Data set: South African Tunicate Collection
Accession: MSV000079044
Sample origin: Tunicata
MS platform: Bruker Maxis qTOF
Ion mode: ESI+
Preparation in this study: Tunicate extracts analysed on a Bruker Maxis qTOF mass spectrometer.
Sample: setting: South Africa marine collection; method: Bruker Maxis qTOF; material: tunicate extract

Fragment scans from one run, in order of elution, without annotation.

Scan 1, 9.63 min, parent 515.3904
91.0526 → 2
174.1321 → 1
175.1116 → 1
175.1330 → 1
184.0707 → 1
202.1247 → 3
220.1310 → 4
230.1136 → 1
239.2329 → 1
248.1244 → 3
249.1286 → 1
251.2385 → 2
265.2530 → 1
266.1381 → 1
287.2384 → 3
304.1182 → 1
323.2036 → 1
344.1871 → 2
391.2696 → 2
400.2489 → 2
404.1996 → 2
429.2873 → 2
444.0276 → 2
456.3045 → 1
481.3581 → 2
515.3931 → 100

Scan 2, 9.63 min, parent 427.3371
129.0754 → 6
135.0470 → 5
149.9774 → 4
151.9729 → 7
157.1002 → 4
168.0968 → 6
205.1960 → 6
215.1456 → 3
249.2220 → 6
271.2445 → 4
285.1861 → 3
294.9727 → 5
393.3315 → 4
425.3011 → 4
425.3452 → 6
427.3391 → 100

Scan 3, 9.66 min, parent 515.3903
94.0757 → 4
123.1150 → 4
131.1100 → 4
137.0628 → 6
143.0145 → 4
168.0741 → 4
184.0802 → 6
187.1708 → 4
211.0660 → 4
239.2397 → 8
251.2346 → 6
252.2438 → 4
253.2210 → 4
257.2475 → 8
265.2666 → 4
268.1459 → 3
275.2584 → 3
291.2354 → 4
396.7883 → 4
513.3163 → 3
515.3926 → 100

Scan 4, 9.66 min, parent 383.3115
155.0794 → 7
166.1708 → 8
177.1644 → 7
182.1549 → 6
191.1133 → 7
228.1779 → 8
241.1244 → 7
345.2781 → 7
347.2551 → 7
363.3069 → 6
364.2617 → 9
364.2993 → 5
365.3215 → 8
381.1312 → 8
381.2679 → 11
383.3137 → 100

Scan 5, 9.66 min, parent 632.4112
177.0930 → 16
184.0731 → 16
205.0858 → 21
211.0602 → 16
219.0600 → 16
251.0898 → 38
269.1032 → 33
270.1042 → 20
333.1657 → 34
333.2059 → 18
337.1039 → 32
339.2485 → 21
343.1736 → 18
359.2946 → 16
403.2082 → 53
451.2477 → 16
460.2654 → 30
463.2307 → 35
464.2383 → 29
515.3483 → 16
520.2910 → 17
523.2499 → 16
554.3354 → 16
560.8208 → 16
575.3536 → 23
583.2906 → 17
630.3923 → 27
632.4116 → 100

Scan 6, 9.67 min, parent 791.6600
86.0947 → 2
104.1089 → 1
124.9991 → 3
143.0175 → 1
146.9841 → 2
150.0712 → 2
155.1513 → 1
168.0783 → 13
184.0743 → 100
184.9384 → 1
185.0779 → 9
186.0744 → 1
202.1701 → 1
263.1670 → 1
333.1608 → 1
408.3032 → 1
481.2966 → 2
510.2229 → 2
521.3285 → 1
577.2847 → 1
605.5349 → 1
607.4924 → 4
611.5519 → 1
651.5331 → 2
652.5426 → 2
735.5085 → 1
789.6501 → 2
791.6674 → 5

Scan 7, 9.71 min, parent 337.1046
281.1286 → 8
316.2599 → 8
321.3126 → 5
335.1760 → 5
335.2998 → 9
337.1061 → 100

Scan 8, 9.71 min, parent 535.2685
96.0944 → 2
165.0990 → 2
223.1495 → 2
227.2390 → 3
248.1239 → 2
276.1239 → 2
299.2379 → 2
322.2605 → 2
332.1316 → 2
394.2119 → 2
433.2070 → 4
435.2519 → 10
436.2614 → 4
447.2143 → 9
448.2143 → 3
448.2776 → 3
461.2392 → 4
463.2800 → 4
474.2466 → 2
477.2474 → 2
506.2416 → 6
507.2732 → 11
508.2820 → 3
515.2454 → 6
521.2497 → 2
533.2548 → 13
533.3203 → 3
535.2713 → 100

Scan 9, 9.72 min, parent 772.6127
130.0598 → 4
138.0918 → 3
168.0760 → 12
184.0742 → 100
185.0737 → 15
186.0790 → 3
201.1615 → 6
203.1818 → 3
305.2509 → 3
352.2932 → 3
383.3106 → 3
401.2968 → 4
463.3164 → 4
506.3569 → 3
523.4572 → 3
589.5511 → 5
590.5455 → 6
591.5227 → 3
591.5596 → 5
649.8796 → 4
738.5219 → 4
768.5905 → 9
769.5923 → 14
770.0740 → 3
770.2281 → 4
770.5005 → 4
770.5920 → 4
772.6199 → 20

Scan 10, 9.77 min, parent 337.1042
140.0708 → 7
299.2362 → 5
320.2986 → 5
321.3139 → 5
324.7572 → 8
335.1825 → 16
335.2983 → 4
337.1051 → 100

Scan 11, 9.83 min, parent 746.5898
184.0740 → 100
185.0772 → 15
286.2035 → 6
325.2701 → 8
333.1674 → 11
334.1715 → 4
337.1065 → 11
338.1036 → 5
339.2895 → 10
340.2983 → 6
386.2348 → 4
392.2794 → 4
415.8368 → 8
480.3134 → 4
561.5197 → 5
563.5338 → 18
564.5320 → 8
565.5663 → 5
685.4443 → 4
689.4481 → 8
716.5602 → 6
717.5558 → 8
742.5563 → 5
744.4626 → 7
744.5772 → 13

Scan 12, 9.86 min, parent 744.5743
125.0044 → 12
184.0745 → 100
204.0884 → 7
287.1363 → 9
325.2740 → 11
333.1703 → 7
334.1789 → 7
339.2868 → 11
378.2834 → 7
382.3037 → 12
385.2368 → 26
385.2893 → 7
392.3356 → 9
480.2996 → 6
562.4848 → 5
563.5395 → 15
603.5234 → 11
716.5726 → 5
741.5538 → 11
742.5667 → 5
744.5740 → 32
